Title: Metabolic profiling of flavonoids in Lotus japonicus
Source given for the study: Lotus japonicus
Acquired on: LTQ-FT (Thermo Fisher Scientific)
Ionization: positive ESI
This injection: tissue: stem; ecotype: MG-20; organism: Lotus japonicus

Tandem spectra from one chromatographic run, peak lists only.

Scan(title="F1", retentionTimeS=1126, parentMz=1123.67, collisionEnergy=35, peak_mz=[863.44, 898.58, 994.53, 995.58, 1037.60, 1038.60, 1065.64, 1066.64, 1067.72, 1095.65, 1096.63, 1105.67, 1106.70, 1107.67], height=[2, 2, 6, 4, 4, 3, 100, 61, 20, 3, 3, 26, 14, 6])

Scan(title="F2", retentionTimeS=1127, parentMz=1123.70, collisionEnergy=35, peak_mz=[863.46, 898.59, 994.60, 995.61, 996.72, 1037.63, 1038.62, 1065.63, 1066.65, 1067.65, 1095.65, 1105.68, 1106.68, 1107.80], height=[3, 2, 8, 4, 2, 3, 2, 100, 61, 22, 3, 23, 15, 6])

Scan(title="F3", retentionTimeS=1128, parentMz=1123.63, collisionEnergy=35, peak_mz=[863.60, 898.54, 994.62, 995.62, 1037.61, 1038.64, 1065.60, 1066.61, 1067.63, 1095.60, 1096.68, 1105.62, 1106.65, 1107.68], height=[2, 2, 7, 5, 5, 2, 100, 63, 17, 4, 3, 26, 16, 6])

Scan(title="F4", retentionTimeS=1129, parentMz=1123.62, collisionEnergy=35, peak_mz=[863.55, 994.55, 995.66, 1037.71, 1038.63, 1061.75, 1065.60, 1066.59, 1067.63, 1095.60, 1096.71, 1105.62, 1106.66, 1107.71], height=[3, 8, 4, 3, 3, 2, 100, 63, 18, 4, 2, 24, 16, 5])

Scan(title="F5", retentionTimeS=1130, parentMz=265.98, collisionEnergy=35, peak_mz=[249.03], height=[100])

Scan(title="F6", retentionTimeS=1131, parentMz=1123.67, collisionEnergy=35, peak_mz=[863.47, 994.55, 995.64, 1037.62, 1038.61, 1061.71, 1065.63, 1066.65, 1067.63, 1095.59, 1096.78, 1105.66, 1106.67, 1107.68], height=[2, 8, 5, 3, 3, 2, 100, 60, 19, 3, 3, 23, 16, 4])

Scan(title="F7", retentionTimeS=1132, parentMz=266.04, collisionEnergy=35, peak_mz=[249.08], height=[100])

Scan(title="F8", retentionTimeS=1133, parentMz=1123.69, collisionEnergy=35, peak_mz=[863.46, 898.54, 994.60, 995.61, 1037.67, 1038.65, 1065.60, 1066.65, 1067.65, 1095.70, 1096.78, 1105.62, 1106.66, 1107.75], height=[3, 2, 9, 4, 4, 2, 100, 66, 16, 4, 2, 25, 14, 4])

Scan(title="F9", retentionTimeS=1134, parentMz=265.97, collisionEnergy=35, peak_mz=[249.08], height=[100])

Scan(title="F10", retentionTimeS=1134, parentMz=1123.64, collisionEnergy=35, peak_mz=[863.45, 898.60, 994.57, 995.66, 1037.71, 1038.62, 1065.66, 1066.64, 1067.72, 1095.58, 1096.66, 1105.65, 1106.67, 1107.64], height=[2, 2, 7, 4, 4, 2, 100, 63, 17, 4, 2, 23, 16, 4])

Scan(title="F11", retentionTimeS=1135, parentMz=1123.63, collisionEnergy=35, peak_mz=[863.48, 994.54, 995.47, 996.61, 1037.55, 1038.69, 1065.59, 1066.62, 1067.61, 1095.65, 1096.70, 1105.61, 1106.63, 1107.73], height=[2, 8, 4, 2, 4, 3, 100, 53, 16, 2, 2, 24, 18, 4])

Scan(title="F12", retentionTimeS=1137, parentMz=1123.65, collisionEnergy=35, peak_mz=[863.37, 899.47, 994.63, 995.65, 1037.52, 1038.52, 1065.65, 1066.63, 1067.62, 1095.80, 1096.64, 1105.64, 1106.69, 1107.73], height=[3, 1, 10, 4, 3, 3, 100, 62, 20, 3, 2, 23, 14, 4])

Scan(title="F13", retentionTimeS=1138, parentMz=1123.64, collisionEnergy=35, peak_mz=[863.46, 898.58, 994.55, 995.58, 1037.67, 1038.71, 1065.65, 1066.67, 1067.74, 1095.72, 1096.69, 1105.66, 1106.69, 1107.67], height=[2, 2, 8, 4, 4, 2, 100, 60, 19, 4, 2, 22, 16, 4])

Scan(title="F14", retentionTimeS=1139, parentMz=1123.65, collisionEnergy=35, peak_mz=[898.55, 994.61, 995.64, 996.70, 1037.64, 1038.75, 1065.61, 1066.58, 1067.67, 1095.55, 1096.58, 1105.64, 1106.64, 1107.76], height=[3, 8, 5, 2, 3, 3, 100, 61, 22, 3, 3, 25, 15, 6])

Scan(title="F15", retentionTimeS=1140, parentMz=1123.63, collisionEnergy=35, peak_mz=[863.51, 994.62, 995.67, 1037.62, 1038.64, 1061.82, 1065.59, 1066.61, 1067.59, 1095.66, 1096.72, 1105.67, 1106.64, 1107.77], height=[2, 8, 5, 3, 3, 2, 100, 65, 21, 2, 3, 27, 16, 6])

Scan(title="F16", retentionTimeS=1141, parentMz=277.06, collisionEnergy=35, peak_mz=[140.09, 144.95, 162.91, 179.98, 259.45, 260.07, 261.21], height=[2, 2, 9, 2, 16, 100, 9])

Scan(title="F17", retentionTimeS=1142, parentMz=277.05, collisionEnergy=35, peak_mz=[140.11, 144.98, 163.04, 180.12, 259.97, 261.10], height=[2, 2, 8, 2, 100, 9])

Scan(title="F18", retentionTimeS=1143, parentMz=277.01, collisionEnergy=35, peak_mz=[139.99, 145.06, 162.93, 180.11, 259.96, 261.07], height=[2, 2, 7, 2, 100, 6])

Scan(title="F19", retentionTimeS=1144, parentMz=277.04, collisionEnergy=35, peak_mz=[139.98, 145.10, 162.92, 180.05, 223.89, 259.99, 261.07], height=[2, 2, 8, 2, 1, 100, 8])

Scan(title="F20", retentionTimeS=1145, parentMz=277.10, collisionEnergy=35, peak_mz=[140.09, 145.03, 162.94, 180.06, 260.02, 260.99], height=[2, 2, 7, 2, 100, 11])

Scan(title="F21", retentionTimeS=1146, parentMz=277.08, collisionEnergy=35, peak_mz=[140.06, 144.93, 162.96, 180.08, 260.02, 261.15], height=[2, 2, 8, 2, 100, 9])

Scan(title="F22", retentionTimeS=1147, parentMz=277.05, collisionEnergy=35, peak_mz=[140.08, 144.99, 162.92, 180.13, 223.91, 260.02, 261.03], height=[2, 2, 7, 3, 1, 100, 8])

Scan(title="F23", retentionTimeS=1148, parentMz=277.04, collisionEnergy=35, peak_mz=[140.06, 144.97, 162.88, 180.03, 260.04, 261.05], height=[2, 2, 8, 3, 100, 9])

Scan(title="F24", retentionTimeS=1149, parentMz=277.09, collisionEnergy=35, peak_mz=[140.12, 144.98, 162.91, 180.13, 260.03, 261.05], height=[2, 2, 8, 2, 100, 9])

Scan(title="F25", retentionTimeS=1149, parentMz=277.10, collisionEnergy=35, peak_mz=[140.14, 145.01, 162.99, 180.06, 223.82, 259.51, 260.12, 261.08], height=[3, 3, 9, 2, 2, 19, 100, 12])

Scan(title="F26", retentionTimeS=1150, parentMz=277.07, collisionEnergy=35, peak_mz=[140.11, 145.03, 162.92, 180.06, 260.02, 261.04], height=[2, 1, 9, 2, 100, 8])

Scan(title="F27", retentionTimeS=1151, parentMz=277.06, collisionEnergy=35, peak_mz=[140.08, 145.05, 162.90, 180.18, 223.89, 260.02, 261.07], height=[2, 2, 9, 3, 1, 100, 10])

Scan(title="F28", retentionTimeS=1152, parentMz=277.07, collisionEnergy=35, peak_mz=[140.03, 145.00, 162.93, 180.16, 223.76, 260.06, 261.10], height=[2, 2, 9, 2, 1, 100, 8])

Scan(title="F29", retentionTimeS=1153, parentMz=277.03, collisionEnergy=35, peak_mz=[140.00, 144.97, 162.97, 180.07, 223.88, 259.96, 261.01], height=[2, 2, 8, 2, 1, 100, 8])

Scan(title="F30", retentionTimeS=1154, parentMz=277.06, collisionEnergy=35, peak_mz=[139.98, 144.99, 162.98, 180.17, 223.73, 260.01, 261.06], height=[2, 2, 8, 2, 1, 100, 8])
